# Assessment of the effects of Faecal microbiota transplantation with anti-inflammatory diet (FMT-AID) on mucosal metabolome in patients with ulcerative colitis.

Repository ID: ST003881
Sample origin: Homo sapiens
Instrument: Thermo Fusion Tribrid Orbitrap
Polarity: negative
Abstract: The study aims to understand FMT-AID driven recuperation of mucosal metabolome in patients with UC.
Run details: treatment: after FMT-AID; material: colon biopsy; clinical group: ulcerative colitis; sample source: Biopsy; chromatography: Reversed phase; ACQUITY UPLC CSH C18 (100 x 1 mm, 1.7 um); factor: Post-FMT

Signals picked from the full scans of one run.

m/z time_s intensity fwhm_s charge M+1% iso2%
672.406 573 4.2e4 18 1 38 -
315.182 573 3.6e4 7 - - -
714.453 573 2.2e4 16 - - -
439.247 573 1.5e4 12 - - -
686.421 574 8.6e4 16 1 37 -
785.475 574 7.0e4 14 1 43 34
684.424 574 6.3e4 7 - - -
227.129 574 6.0e4 12 - - -
700.437 574 5.9e4 18 1 49 -
173.538 574 5.4e4 25 - - -
255.080 574 3.1e4 7 - - -
293.120 574 2.8e4 7 - - -
323.186 574 1.9e4 9 - - -
211.134 574 1.7e4 14 - - -
259.192 574 1.7e4 53 - - -
478.256 574 1.1e4 12 - - -
377.158 576 7.6e4 12 - - -
397.260 576 6.9e4 14 1 23 -
220.147 576 5.8e4 7 - - -
429.151 576 5.3e4 7 - - -
209.155 576 5.1e4 14 - - -
210.077 576 5.1e4 9 - - -
640.401 576 4.5e4 18 1 42 -
356.172 576 3.8e4 7 - - -
423.133 576 3.7e4 7 - - -
355.176 576 3.4e4 9 - - -
393.101 576 2.5e4 7 - - -
195.139 576 2.4e4 7 - - -
217.145 576 1.6e4 30 - - -
299.186 576 1.3e4 48 - - -
486.228 576 1.1e4 14 - - -
315.197 578 8.0e4 5 - - -
377.234 578 7.5e4 11 1 28 -
401.195 578 6.3e4 7 - - -
339.182 578 5.1e4 7 - - -
244.138 578 4.5e4 9 - - -
172.958 578 4.2e4 12 - - -
280.083 578 3.8e4 7 - - -
325.202 578 3.5e4 9 - - -
337.166 578 1.9e4 18 - - -
251.129 578 1.7e4 20 - - -
287.187 578 1.4e4 12 - - -
130.947 578 1.4e4 23 - - -
269.176 578 1.3e4 7 - - -
169.123 580 4.7e4 7 - - -
355.249 580 3.4e4 16 - - -
218.964 580 2.3e4 14 - - -
269.212 580 9.7e3 11 - - -
447.236 581 5.9e4 5 - - -
146.938 581 4.4e4 110 - - -
784.346 581 3.7e4 7 - - -
307.155 581 3.1e4 9 - - -
255.160 581 2.5e4 14 - - -
397.224 581 1.9e4 14 - - -
326.234 581 1.3e4 11 - - -
245.049 581 9.7e3 20 - - -
160.976 581 9.3e3 18 - - -
413.218 583 6.1e4 7 - - -
343.140 583 5.9e4 9 - - -
227.165 583 4.4e4 5 - - -
399.203 583 4.0e4 7 - - -
491.229 583 2.9e4 5 - - -
295.155 583 2.7e4 9 - - -
297.171 583 2.5e4 11 - - -
179.071 583 2.3e4 14 - - -
357.265 583 2.3e4 16 - - -
297.135 583 1.6e4 7 - - -
375.218 583 1.4e4 27 - - -
302.634 583 1.4e4 39 - - -
295.192 583 1.1e4 21 - - -
100.935 583 9.7e3 16 - - -
329.197 583 8.6e3 11 - - -
381.265 585 6.1e4 20 1 29 -
282.098 585 2.9e4 11 - - -
229.181 585 1.8e4 9 - - -
257.140 585 1.3e4 45 - - -
387.195 587 4.6e4 11 - - -
383.184 587 3.7e4 9 - - -
431.185 589 7.9e4 5 - - -
535.266 589 6.7e4 7 - - -
349.202 589 6.6e4 9 - - -
213.150 589 3.2e4 14 - - -
108.812 589 3.1e4 7 - - -
201.113 590 8.5e3 11 - - -
359.223 592 8.9e4 14 1 28 -
464.302 592 8.7e4 7 - - -
267.124 592 7.7e4 7 - - -
311.186 592 7.0e4 9 - - -
348.218 592 6.7e4 7 - - -
222.077 592 6.5e4 7 - - -
453.235 592 5.2e4 7 - - -
249.113 592 2.8e4 11 - - -
622.409 592 1.7e4 29 - - -
257.176 594 7.1e4 7 - - -
241.145 594 6.2e4 12 - - -
281.176 594 1.7e4 29 - - -
162.982 594 1.4e4 259 - - -
450.299 594 1.4e4 14 - - -
195.066 594 9.3e3 12 - - -
114.990 594 9.1e3 21 - - -
379.156 596 8.9e4 55 - - -
403.210 596 6.9e4 7 - - -
374.328 596 5.3e4 7 - - -
568.362 596 5.1e4 16 1 35 -
313.079 596 3.2e4 7 - - -
238.072 596 1.9e4 7 - - -
399.221 596 1.7e4 78 - - -
269.176 596 1.6e4 12 - - -
551.305 596 1.6e4 78 - - -
130.929 596 1.5e4 32 - - -
447.144 596 1.3e4 29 - - -
138.056 596 9.9e3 30 - - -
401.149 597 4.9e4 7 - - -
337.133 597 4.7e4 9 - - -
287.223 597 4.3e4 32 - - -
343.213 597 3.6e4 11 - - -
303.233 597 3.6e4 34 - - -
91.013 597 3.3e4 71 - - -
172.958 597 3.1e4 12 - - -
333.136 597 2.8e4 55 - - -
376.985 597 2.2e4 7 - - -
112.999 597 1.3e4 21 - - -
343.228 597 1.2e4 7 - - -
511.327 597 1.0e4 11 - - -
130.961 597 1.0e4 43 - - -
243.197 599 9.7e4 9 - - -
334.091 599 5.5e4 7 - - -
498.290 599 5.5e4 46 1 34 -
469.227 599 5.4e4 93 - - -
300.255 599 4.0e4 11 - - -
218.963 599 2.5e4 12 - - -
311.158 599 2.3e4 34 - - -
548.298 599 2.2e4 12 - - -
265.181 599 2.0e4 18 - - -
193.100 599 1.8e4 39 - - -
253.181 599 1.5e4 14 - - -
182.046 599 1.2e4 158 - - -
367.159 599 1.2e4 66 - - -
194.046 599 1.0e4 39 - - -
447.135 599 9.9e3 29 - - -
326.766 601 8.6e4 5 - - -
339.167 601 7.2e4 12 - - -
332.760 601 6.6e4 5 - - -
595.289 601 3.7e4 93 - - -
491.229 601 3.5e4 7 - - -
369.174 601 2.0e4 64 - - -
245.176 601 1.5e4 23 - - -
159.947 601 1.4e4 45 - - -
393.172 603 6.8e4 53 - - -
353.201 603 5.1e4 144 - - -
309.207 603 3.9e4 20 - - -
309.153 603 3.3e4 132 - - -
407.187 603 3.0e4 55 - - -
572.292 603 2.5e4 53 - - -
550.315 603 2.1e4 75 - - -
621.307 603 1.7e4 66 - - -
450.271 603 1.5e4 50 - - -
215.129 603 1.4e4 12 - - -
557.289 603 1.4e4 123 - - -
390.265 603 1.3e4 37 - - -
384.255 603 1.2e4 45 - - -
162.020 603 9.5e3 16 - - -
363.254 605 1.1e5 7 - - -
347.184 605 9.1e4 7 - - -
534.357 605 7.7e4 41 1 31 -
309.175 605 7.2e4 130 - - -
264.088 605 4.7e4 7 - - -
239.165 605 4.2e4 12 - - -
435.297 605 4.0e4 14 - - -
365.140 605 3.4e4 55 - - -
805.581 605 3.1e4 53 - - -
546.282 605 2.7e4 41 - - -
574.423 605 2.5e4 25 - - -
291.197 605 2.0e4 14 - - -
487.237 605 1.8e4 68 - - -
601.326 605 1.6e4 48 - - -
389.254 605 1.4e4 14 - - -
84.990 605 1.3e4 169 - - -
437.291 605 1.2e4 7 - - -
325.238 605 1.2e4 20 - - -
183.030 605 1.1e4 27 - - -
165.019 605 1.1e4 37 - - -
271.192 606 6.4e4 7 - - -
367.191 606 4.8e4 9 - - -
347.200 606 4.3e4 14 - - -
283.192 606 3.8e4 12 - - -
90.994 606 2.9e4 29 - - -
598.308 606 2.3e4 78 - - -
295.192 606 2.0e4 9 - - -
325.196 606 2.0e4 34 - - -
311.107 606 1.7e4 62 - - -
355.195 606 1.6e4 141 - - -
596.293 606 1.3e4 75 - - -
605.443 606 1.2e4 20 - - -
405.241 606 1.2e4 98 - - -
833.613 606 1.1e4 59 - - -
242.176 606 9.6e3 16 - - -
391.270 608 1.0e5 9 - - -
239.067 608 4.1e4 5 - - -
311.179 608 2.5e4 34 - - -
